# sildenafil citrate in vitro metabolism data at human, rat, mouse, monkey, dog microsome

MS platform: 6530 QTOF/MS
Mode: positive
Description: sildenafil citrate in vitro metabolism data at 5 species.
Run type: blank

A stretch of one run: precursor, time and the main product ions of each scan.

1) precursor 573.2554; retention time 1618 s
```
573.2542 = 100;
502.2413 = 5;
501.2316 = 10;
457.2036 = 2;
430.8331 = 1;
418.2686 = 2;
396.3766 = 2;
345.1435 = 2;
344.1374 = 5;
343.1373 = 32;
326.1359 = 1;
325.1200 = 2;
271.1125 = 4;
253.1004 = 2
```

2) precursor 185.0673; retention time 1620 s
```
175.9885 = 6;
151.8414 = 5;
144.9202 = 12;
143.9845 = 20;
143.1048 = 5;
140.1624 = 4;
129.9600 = 46;
128.9406 = 33;
128.0580 = 44;
125.0976 = 5;
123.9287 = 24;
123.1185 = 6;
122.9596 = 46;
105.0493 = 12;
103.9569 = 20;
102.9506 = 55;
102.0946 = 36;
100.9553 = 100
```

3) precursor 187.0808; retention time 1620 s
```
167.9496 = 7;
142.9320 = 38;
130.9528 = 10;
130.0808 = 6;
128.9566 = 15;
126.9271 = 20;
107.0841 = 26;
103.9534 = 6;
102.9915 = 45;
102.9465 = 26;
100.9553 = 100
```

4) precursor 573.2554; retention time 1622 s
```
573.2517 = 100;
559.7215 = 1;
522.1474 = 1;
503.2362 = 2;
502.2339 = 5;
501.2310 = 12;
485.1950 = 1;
436.8123 = 2;
424.1254 = 2;
400.8865 = 1;
369.8928 = 2;
360.8550 = 1;
344.1428 = 4;
343.1388 = 31;
325.1263 = 3;
271.1162 = 5;
186.0481 = 1
```

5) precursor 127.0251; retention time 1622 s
```
122.2901 = 53;
113.4659 = 74;
112.8955 = 47;
112.5597 = 53;
101.0940 = 88;
100.9520 = 100
```

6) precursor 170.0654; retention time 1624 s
```
166.0236 = 27;
142.9616 = 26;
142.9252 = 69;
138.9670 = 41;
128.0565 = 33;
126.9336 = 24;
121.0022 = 13;
110.9527 = 100;
102.9559 = 71
```

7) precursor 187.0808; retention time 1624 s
```
160.9264 = 22;
157.1853 = 5;
157.1065 = 4;
156.9546 = 100;
144.9305 = 28;
143.0546 = 16;
132.9601 = 9;
131.9820 = 15;
131.9077 = 28;
129.9625 = 16;
124.9479 = 36;
123.0250 = 15;
121.0217 = 6;
120.9513 = 5;
118.9669 = 28;
117.8472 = 5;
115.1183 = 10;
107.8859 = 11;
103.9575 = 23;
103.0310 = 9;
102.9618 = 18;
100.9574 = 36
```

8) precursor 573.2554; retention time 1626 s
```
573.2524 = 100;
532.7868 = 1;
530.2325 = 2;
502.2325 = 5;
501.2329 = 16;
485.1977 = 4;
462.8211 = 1;
460.7899 = 1;
458.7751 = 1;
442.7769 = 2;
426.2785 = 2;
395.8252 = 2;
388.3217 = 1;
344.1420 = 4;
343.1388 = 27;
325.1280 = 2;
289.1190 = 1;
281.8676 = 1;
271.1245 = 3;
267.0738 = 1;
253.1032 = 2;
146.0530 = 2
```

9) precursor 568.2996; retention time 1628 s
```
458.8050 = 6;
444.8875 = 8;
441.8747 = 7;
437.8055 = 14;
426.2679 = 11;
418.8930 = 5;
416.1293 = 7;
411.7869 = 9;
405.8288 = 9;
393.1433 = 13;
391.8238 = 7;
327.0752 = 5;
314.8652 = 6;
280.1967 = 7;
212.9231 = 6;
195.0718 = 5;
143.0690 = 9;
123.0398 = 5;
113.0322 = 7;
101.0515 = 11;
100.0929 = 6;
100.0467 = 100
```

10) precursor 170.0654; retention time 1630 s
```
157.0661 = 23;
133.0185 = 34;
131.8954 = 84;
128.9556 = 18;
120.0184 = 25;
117.8867 = 14;
112.9730 = 12;
102.9590 = 100;
101.0151 = 13
```

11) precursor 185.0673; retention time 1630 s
```
156.9614 = 16;
152.0302 = 4;
139.9480 = 19;
138.9054 = 20;
131.0730 = 20;
130.0851 = 64;
129.9696 = 7;
123.9310 = 21;
122.9580 = 11;
121.9552 = 20;
121.0105 = 6;
116.9708 = 23;
108.9683 = 8;
105.0646 = 11;
104.9642 = 8;
104.9285 = 31;
103.9553 = 8;
103.0527 = 39;
102.9962 = 5;
102.9493 = 53;
101.0804 = 4;
100.9581 = 100
```

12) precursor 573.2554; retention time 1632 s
```
573.2538 = 100;
503.2400 = 2;
502.2350 = 4;
501.2305 = 16;
486.1902 = 2;
485.1967 = 3;
458.1976 = 1;
433.2827 = 2;
415.1699 = 1;
373.8157 = 2;
345.1347 = 3;
344.1454 = 3;
343.1391 = 34;
271.1169 = 4
```

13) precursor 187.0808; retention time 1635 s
```
175.9658 = 8;
174.8783 = 56;
142.9180 = 26;
132.9637 = 32;
129.9637 = 42;
127.9759 = 32;
123.9479 = 8;
122.9490 = 46;
115.0893 = 50;
111.9670 = 94;
109.9650 = 59;
108.9630 = 52;
103.9511 = 88;
102.9575 = 73;
101.9562 = 100;
101.9165 = 8;
100.9911 = 10;
100.9571 = 85;
100.0185 = 73
```

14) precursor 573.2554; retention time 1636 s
```
573.2531 = 100;
503.2442 = 1;
502.2358 = 6;
501.2325 = 14;
485.1947 = 2;
414.8292 = 1;
413.1885 = 2;
410.8169 = 2;
400.8429 = 1;
344.1370 = 4;
343.1352 = 28;
307.8720 = 1;
289.1259 = 2;
271.1191 = 6;
261.9200 = 2;
253.1035 = 3;
182.1287 = 1
```

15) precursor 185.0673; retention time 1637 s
```
140.9435 = 28;
120.9596 = 21;
113.9684 = 21;
110.9529 = 11;
101.9637 = 23;
100.9545 = 100
```

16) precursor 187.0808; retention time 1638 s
```
160.0761 = 22;
158.1708 = 7;
152.1100 = 7;
144.9390 = 11;
138.9137 = 8;
125.0828 = 6;
124.9404 = 14;
122.9315 = 20;
120.9527 = 24;
116.9752 = 22;
104.9663 = 11;
104.0777 = 5;
103.9511 = 34;
102.9441 = 56;
101.8838 = 27;
100.9619 = 100
```

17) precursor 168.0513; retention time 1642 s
```
144.9270 = 18;
130.9540 = 10;
128.0688 = 18;
122.9691 = 10;
105.0665 = 100;
102.9547 = 49;
100.9621 = 26
```

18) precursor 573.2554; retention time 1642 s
```
573.2520 = 100;
502.2335 = 4;
501.2324 = 11;
486.1997 = 2;
485.1981 = 4;
471.1786 = 1;
456.8342 = 3;
442.3037 = 2;
441.8658 = 1;
438.7946 = 1;
437.8336 = 2;
436.8183 = 1;
405.1704 = 2;
405.1221 = 1;
399.8322 = 2;
398.3332 = 2;
348.8436 = 1;
344.1453 = 5;
343.1357 = 31;
325.1293 = 3;
272.1126 = 1;
271.1134 = 6
```

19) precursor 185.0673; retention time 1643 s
```
181.8427 = 12;
173.2127 = 8;
165.8787 = 6;
144.9238 = 27;
142.9301 = 100;
141.9315 = 12;
137.8608 = 11;
133.0545 = 9;
132.9206 = 11;
128.8776 = 6;
118.9238 = 12;
118.8708 = 7;
117.9720 = 73;
116.9738 = 16;
115.0546 = 29;
112.9652 = 7;
102.9333 = 41;
100.9568 = 52;
100.1082 = 6
```

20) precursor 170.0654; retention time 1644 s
```
156.9828 = 12;
128.0616 = 90;
118.9392 = 29;
114.1075 = 12;
102.0155 = 100;
101.0250 = 58;
100.0310 = 50
```

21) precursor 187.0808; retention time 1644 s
```
185.0062 = 12;
175.9050 = 11;
132.9179 = 23;
130.9670 = 19;
124.9581 = 37;
124.8545 = 11;
120.9780 = 48;
113.0516 = 12;
111.0636 = 11;
111.0304 = 42;
110.8470 = 33;
110.0705 = 12;
104.9712 = 33;
104.9015 = 11;
103.9420 = 100;
103.0581 = 15;
102.9517 = 29;
102.1217 = 10;
101.0209 = 11;
100.9562 = 54
```

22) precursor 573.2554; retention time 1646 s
```
573.2532 = 100;
558.7816 = 1;
502.2384 = 6;
501.2319 = 15;
501.1526 = 1;
485.1992 = 2;
457.2211 = 2;
456.8148 = 1;
436.8299 = 2;
406.8395 = 1;
395.8349 = 2;
393.8050 = 3;
378.8383 = 2;
373.8589 = 2;
369.1556 = 1;
345.1442 = 1;
344.1434 = 7;
343.1385 = 29;
305.8820 = 2;
302.0725 = 2;
271.1113 = 6;
253.1028 = 1
```

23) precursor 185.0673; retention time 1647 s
```
157.0698 = 10;
144.9228 = 24;
143.9281 = 6;
142.9365 = 29;
140.9370 = 18;
133.0101 = 6;
128.9589 = 46;
127.0710 = 6;
126.9393 = 87;
118.9651 = 31;
113.9628 = 17;
112.0562 = 6;
111.9324 = 100;
106.9664 = 16;
102.9583 = 53;
101.9576 = 29;
100.9624 = 11
```

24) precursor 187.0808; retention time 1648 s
```
180.9507 = 7;
180.9081 = 27;
162.9211 = 8;
160.9236 = 29;
158.9090 = 13;
144.9241 = 44;
142.9293 = 7;
132.9695 = 9;
131.9607 = 23;
128.9606 = 24;
127.0602 = 31;
123.9978 = 7;
123.1017 = 8;
104.9415 = 25;
103.9527 = 11;
103.0554 = 40;
101.9251 = 16;
100.9535 = 100
```

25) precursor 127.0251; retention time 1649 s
```
120.0512 = 100;
118.4466 = 7;
109.4927 = 6;
106.7515 = 8;
106.6217 = 7;
104.4693 = 9;
103.9904 = 6;
100.4283 = 7
```

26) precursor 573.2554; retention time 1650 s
```
573.2523 = 100;
503.2397 = 1;
502.2449 = 5;
501.2279 = 13;
485.1965 = 1;
479.8519 = 1;
456.8066 = 1;
429.1998 = 1;
401.3475 = 1;
382.8247 = 2;
346.8842 = 1;
345.1317 = 1;
344.3313 = 1;
344.1454 = 5;
343.3564 = 1;
343.1369 = 24;
325.8471 = 1;
271.1107 = 5;
269.1091 = 1;
240.0992 = 1;
181.0521 = 2;
139.0277 = 1
```

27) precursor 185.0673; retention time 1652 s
```
167.8093 = 11;
145.1518 = 9;
144.9286 = 36;
138.9056 = 23;
129.0239 = 9;
126.9278 = 11;
125.0079 = 10;
124.9766 = 26;
121.0808 = 11;
121.0604 = 18;
120.9981 = 7;
120.9507 = 100;
109.9156 = 8;
102.9301 = 10;
100.9600 = 37
```

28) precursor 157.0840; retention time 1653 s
```
122.9394 = 46;
115.0511 = 18;
109.1078 = 11;
104.9434 = 13;
102.9391 = 100;
101.0516 = 9;
100.9479 = 49
```

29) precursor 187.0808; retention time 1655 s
```
160.9163 = 24;
149.9189 = 39;
128.9657 = 31;
114.9619 = 5;
105.0340 = 24;
102.0980 = 21;
101.9574 = 13;
100.9554 = 100
```

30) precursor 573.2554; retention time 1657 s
```
573.2550 = 100;
503.2507 = 2;
502.2341 = 5;
501.2342 = 15;
485.1838 = 1;
456.8021 = 3;
446.4296 = 1;
438.8722 = 1;
431.2949 = 1;
422.4720 = 1;
411.3230 = 1;
410.8532 = 1;
407.8249 = 1;
366.3181 = 2;
360.3497 = 2;
344.1350 = 7;
343.1375 = 27;
332.3220 = 1;
325.1208 = 3;
324.8751 = 1;
271.1140 = 3;
253.1019 = 3
```

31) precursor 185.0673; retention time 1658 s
```
171.0872 = 69;
168.9197 = 31;
165.0098 = 10;
161.8994 = 13;
143.9697 = 32;
138.9515 = 19;
134.9648 = 18;
128.0653 = 29;
123.9303 = 25;
121.0378 = 11;
120.9615 = 100;
118.9345 = 12;
113.9669 = 31;
112.9672 = 74;
111.9842 = 25;
104.9753 = 28;
102.9439 = 39;
101.9655 = 32;
100.9595 = 22
```

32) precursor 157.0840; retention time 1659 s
```
153.1780 = 9;
143.0329 = 33;
130.9655 = 7;
122.9428 = 26;
114.1381 = 7;
102.9548 = 100;
100.9517 = 59
```

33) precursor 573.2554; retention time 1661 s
```
573.2534 = 100;
529.2159 = 1;
502.2361 = 5;
501.2364 = 11;
486.1918 = 2;
485.2056 = 2;
457.2053 = 2;
436.7841 = 2;
429.2075 = 1;
417.4782 = 1;
413.1701 = 2;
354.8986 = 1;
344.1387 = 2;
343.1371 = 28;
325.1247 = 1;
271.1109 = 2;
136.0607 = 1
```

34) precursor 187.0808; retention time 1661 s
```
180.8968 = 84;
161.9079 = 37;
160.9480 = 10;
160.9146 = 36;
157.8859 = 9;
149.1069 = 9;
144.9308 = 52;
143.9655 = 54;
143.9290 = 34;
137.0350 = 12;
128.9577 = 11;
122.9660 = 89;
120.9317 = 11;
111.0001 = 56;
108.9621 = 32;
107.9086 = 46;
105.9384 = 12;
104.9372 = 22;
103.9577 = 24;
103.8871 = 13;
102.9609 = 42;
100.9579 = 100
```

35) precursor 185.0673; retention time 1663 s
```
166.9715 = 5;
161.8849 = 6;
148.0637 = 5;
142.9311 = 22;
142.0589 = 5;
139.1134 = 5;
128.9719 = 9;
123.9314 = 25;
122.9310 = 19;
120.9585 = 21;
116.9100 = 25;
112.9644 = 37;
111.8606 = 5;
110.9182 = 12;
105.9482 = 13;
103.0102 = 18;
101.9522 = 15;
100.9518 = 100
```

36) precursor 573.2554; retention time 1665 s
```
573.2546 = 100;
503.2263 = 1;
502.2378 = 3;
501.2339 = 19;
497.2148 = 1;
486.1906 = 1;
485.1928 = 2;
478.8629 = 1;
458.8117 = 1;
456.8114 = 1;
418.7919 = 1;
417.8529 = 1;
391.6509 = 2;
388.7963 = 1;
344.1446 = 8;
343.1375 = 25;
336.9097 = 1;
325.1223 = 1;
286.9145 = 1;
271.1210 = 6;
181.0846 = 1;
100.0470 = 2
```

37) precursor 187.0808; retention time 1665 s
```
169.0797 = 36;
164.8795 = 8;
164.7965 = 10;
160.9241 = 38;
134.9620 = 47;
132.9540 = 47;
131.0063 = 7;
128.9659 = 57;
123.1096 = 18;
122.9781 = 23;
121.9891 = 21;
120.0337 = 11;
119.9568 = 14;
116.9665 = 37;
116.9351 = 12;
105.9740 = 13;
103.9516 = 32;
102.9573 = 100;
102.1367 = 10;
100.9536 = 100
```

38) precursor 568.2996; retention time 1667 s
```
559.7431 = 10;
531.3174 = 9;
492.8215 = 10;
475.8314 = 10;
448.8091 = 9;
445.2694 = 10;
434.8521 = 15;
421.7933 = 10;
420.9151 = 10;
417.9300 = 11;
414.1680 = 14;
412.1691 = 11;
410.3353 = 9;
375.8732 = 11;
363.8563 = 12;
363.3164 = 12;
353.8520 = 12;
319.8838 = 13;
301.1359 = 10;
184.1053 = 16;
121.9618 = 10;
100.0496 = 100
```

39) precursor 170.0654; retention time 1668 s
```
160.0548 = 14;
155.9907 = 18;
144.9213 = 26;
140.8208 = 32;
137.1221 = 23;
136.0389 = 18;
135.9845 = 15;
123.9339 = 30;
122.0434 = 14;
116.9710 = 36;
114.9582 = 38;
110.9587 = 63;
110.1095 = 29;
107.0159 = 100;
102.9535 = 57
```

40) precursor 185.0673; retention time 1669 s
```
143.9964 = 7;
129.0579 = 9;
128.9581 = 10;
126.8786 = 4;
124.9563 = 4;
122.9333 = 13;
117.0119 = 4;
116.9700 = 25;
104.9275 = 19;
103.0112 = 31;
102.9592 = 27;
100.9571 = 100;
100.0343 = 34
```

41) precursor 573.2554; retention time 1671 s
```
573.2549 = 100;
502.2326 = 4;
501.2316 = 12;
463.8589 = 1;
440.3174 = 2;
429.2091 = 1;
420.8752 = 2;
363.2672 = 1;
344.1429 = 8;
343.1383 = 30;
271.1162 = 5;
263.1185 = 2;
227.0307 = 1
```

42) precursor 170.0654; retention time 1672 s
```
159.0064 = 10;
158.0910 = 10;
141.1259 = 11;
140.0476 = 35;
139.9529 = 37;
128.0035 = 10;
127.9450 = 78;
125.9955 = 10;
121.0513 = 34;
109.9653 = 100;
108.9622 = 23;
102.9516 = 12;
100.9661 = 15
```

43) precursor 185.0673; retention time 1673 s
```
149.1735 = 6;
144.9182 = 7;
142.9319 = 12;
132.9708 = 34;
130.9587 = 34;
129.9868 = 6;
129.9594 = 18;
129.0011 = 8;
128.0637 = 59;
124.9997 = 6;
124.9652 = 19;
123.1534 = 6;
102.9542 = 7;
101.9376 = 9;
101.0250 = 76;
100.9594 = 100
```

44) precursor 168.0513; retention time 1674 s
```
135.9369 = 17;
119.0423 = 100;
108.9579 = 42;
108.1312 = 15;
107.0599 = 42
```

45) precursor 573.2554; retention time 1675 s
```
573.2538 = 100;
503.2290 = 2;
502.2403 = 4;
501.2295 = 9;
486.2028 = 1;
485.2024 = 3;
456.8472 = 1;
434.8015 = 1;
431.1504 = 2;
429.8220 = 1;
413.1724 = 1;
400.1392 = 1;
394.3553 = 1;
389.3891 = 1;
377.6641 = 1;
376.8358 = 2;
362.9331 = 1;
344.1407 = 9;
343.1364 = 24;
326.1285 = 1;
291.8856 = 1;
271.1231 = 2
```

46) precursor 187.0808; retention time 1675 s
```
176.8873 = 17;
166.9223 = 42;
144.9355 = 47;
144.0878 = 7;
142.9381 = 5;
124.9589 = 7;
122.9445 = 29;
115.0543 = 6;
106.9613 = 28;
103.9551 = 17;
102.9555 = 17;
101.0764 = 4;
100.9553 = 100
```

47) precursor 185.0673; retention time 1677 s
```
180.0445 = 7;
165.1202 = 11;
161.8485 = 4;
140.9353 = 8;
132.9546 = 4;
132.9101 = 19;
131.9570 = 15;
124.9516 = 8;
120.9561 = 45;
111.9530 = 15;
104.9684 = 10;
102.9478 = 54;
101.9601 = 13;
100.9578 = 100
```

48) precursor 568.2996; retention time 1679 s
```
443.3607 = 6;
432.8666 = 5;
421.8199 = 7;
420.7859 = 5;
385.8300 = 6;
377.3752 = 6;
372.7956 = 8;
370.9572 = 9;
369.8234 = 10;
356.9276 = 8;
354.9327 = 7;
347.8580 = 5;
319.0030 = 5;
316.0562 = 14;
305.8355 = 6;
296.8929 = 10;
183.9651 = 5;
172.0937 = 6;
146.1175 = 8;
138.9777 = 10;
136.0618 = 14;
100.0472 = 100
```

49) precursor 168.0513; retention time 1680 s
```
142.9286 = 57;
129.9749 = 16;
127.9899 = 52;
124.9359 = 28;
122.9604 = 59;
115.9159 = 19;
115.0502 = 34;
111.9942 = 13;
111.8730 = 12;
109.9637 = 25;
108.9647 = 35;
102.9517 = 100;
100.9515 = 15
```

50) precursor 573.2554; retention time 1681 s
```
573.2529 = 100;
503.2443 = 1;
502.2283 = 3;
501.2306 = 11;
485.1979 = 2;
456.8224 = 1;
452.8398 = 1;
413.3443 = 2;
407.8579 = 1;
383.7167 = 2;
345.1387 = 2;
344.1419 = 7;
343.1376 = 33;
326.1292 = 3;
272.1155 = 2;
271.1151 = 2;
253.1009 = 3;
118.8692 = 2
```

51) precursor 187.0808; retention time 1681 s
```
161.9277 = 61;
160.9238 = 29;
142.9291 = 51;
123.9627 = 52;
122.9572 = 19;
115.0520 = 20;
110.9192 = 36;
108.9654 = 74;
106.9885 = 34;
104.0026 = 13;
103.9553 = 45;
102.9501 = 42;
101.9626 = 8;
100.9544 = 100
```

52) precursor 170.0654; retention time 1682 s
```
155.0469 = 10;
132.9052 = 16;
127.0484 = 22;
122.9581 = 28;
109.9581 = 47;
108.9991 = 14;
108.9646 = 100;
105.9842 = 9;
103.9604 = 11;
102.9554 = 75
```

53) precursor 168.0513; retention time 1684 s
```
159.0257 = 10;
143.9785 = 77;
143.1689 = 11;
142.0665 = 35;
141.9168 = 10;
133.0322 = 27;
132.1483 = 13;
106.1331 = 19;
104.9553 = 100
```

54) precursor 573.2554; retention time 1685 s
```
573.2525 = 100;
502.2320 = 7;
501.2274 = 16;
485.1919 = 3;
452.7721 = 1;
450.8599 = 1;
447.4454 = 1;
432.4801 = 2;
392.8684 = 1;
388.3109 = 2;
385.3299 = 1;
345.1446 = 2;
344.1382 = 7;
343.1361 = 32;
338.8222 = 1;
324.8891 = 2;
273.1161 = 2;
271.1172 = 7;
229.1264 = 1
```

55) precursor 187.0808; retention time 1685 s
```
180.9064 = 21;
165.9745 = 7;
160.9295 = 57;
145.9901 = 47;
132.9543 = 18;
132.8991 = 19;
124.9576 = 40;
122.9415 = 44;
114.9301 = 6;
106.9031 = 54;
105.0163 = 34;
103.9607 = 48;
103.0843 = 6;
101.9614 = 29;
100.9565 = 100
```

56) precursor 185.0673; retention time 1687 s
```
175.1614 = 10;
170.0703 = 9;
158.9565 = 12;
144.9197 = 25;
137.8403 = 12;
128.0674 = 30;
127.8711 = 17;
126.9281 = 59;
124.9408 = 41;
120.9530 = 12;
106.9692 = 26;
104.9333 = 16;
103.9447 = 32;
102.9426 = 100;
102.0958 = 23;
101.9650 = 52;
100.9519 = 69
```

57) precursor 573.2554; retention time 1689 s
```
573.2552 = 100;
503.2344 = 1;
502.2311 = 4;
501.2325 = 9;
486.1966 = 2;
430.8644 = 1;
429.7405 = 1;
424.9911 = 2;
374.3488 = 2;
345.1411 = 2;
344.1425 = 3;
343.1367 = 29;
325.1250 = 3;
289.1224 = 1;
271.1161 = 3
```

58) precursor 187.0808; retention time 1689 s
```
152.8522 = 4;
142.9346 = 30;
131.0668 = 24;
125.0276 = 19;
122.9307 = 19;
117.9752 = 9;
115.0436 = 20;
113.0226 = 22;
108.9567 = 9;
104.9643 = 6;
103.9183 = 7;
102.9510 = 31;
101.0272 = 9;
100.9550 = 100
```

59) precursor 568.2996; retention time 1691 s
```
538.7558 = 10;
466.8170 = 11;
445.8714 = 12;
417.9068 = 10;
417.4090 = 11;
413.7949 = 10;
407.8139 = 14;
402.8236 = 17;
401.4137 = 14;
393.3521 = 11;
390.8463 = 11;
384.8238 = 14;
373.2793 = 12;
368.1689 = 13;
352.7967 = 13;
338.8801 = 10;
328.8969 = 11;
281.8982 = 11;
258.8795 = 17;
209.0848 = 11;
100.1285 = 10;
100.0482 = 100
```

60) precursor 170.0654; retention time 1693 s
```
162.9164 = 31;
154.8664 = 10;
142.9378 = 100;
129.9669 = 65;
128.0666 = 15;
126.9876 = 92;
122.9338 = 48;
114.9554 = 33;
113.9627 = 39;
104.9525 = 43;
102.9540 = 34;
101.9634 = 16;
101.0864 = 12;
100.9657 = 89
```

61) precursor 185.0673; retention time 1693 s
```
151.0522 = 38;
146.9665 = 32;
145.0459 = 40;
144.9290 = 39;
143.8487 = 6;
142.9335 = 100;
141.1069 = 9;
140.0095 = 25;
137.1421 = 8;
130.9568 = 26;
126.9692 = 14;
125.9409 = 21;
122.9672 = 18;
120.9544 = 56;
112.9664 = 15;
109.9592 = 25;
108.9615 = 17;
107.0950 = 6;
105.0211 = 38;
102.9568 = 49;
101.0293 = 7;
100.9570 = 58
```

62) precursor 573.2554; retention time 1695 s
```
573.2526 = 100;
502.2323 = 4;
501.2277 = 18;
485.1938 = 3;
476.7653 = 1;
458.7964 = 2;
457.2145 = 1;
429.2154 = 1;
425.3625 = 2;
423.8139 = 1;
419.3064 = 2;
369.8197 = 1;
361.8222 = 2;
351.8282 = 1;
344.1411 = 4;
343.1366 = 28;
332.8489 = 1;
325.1184 = 2;
286.9153 = 1;
272.1283 = 2;
271.1165 = 4
```

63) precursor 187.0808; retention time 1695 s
```
168.9162 = 9;
166.8308 = 9;
140.9270 = 14;
130.9750 = 40;
128.9607 = 67;
116.9691 = 10;
112.9671 = 22;
108.9680 = 8;
105.0613 = 8;
105.0198 = 45;
103.1379 = 7;
102.0788 = 7;
101.0276 = 47;
100.9578 = 100
```
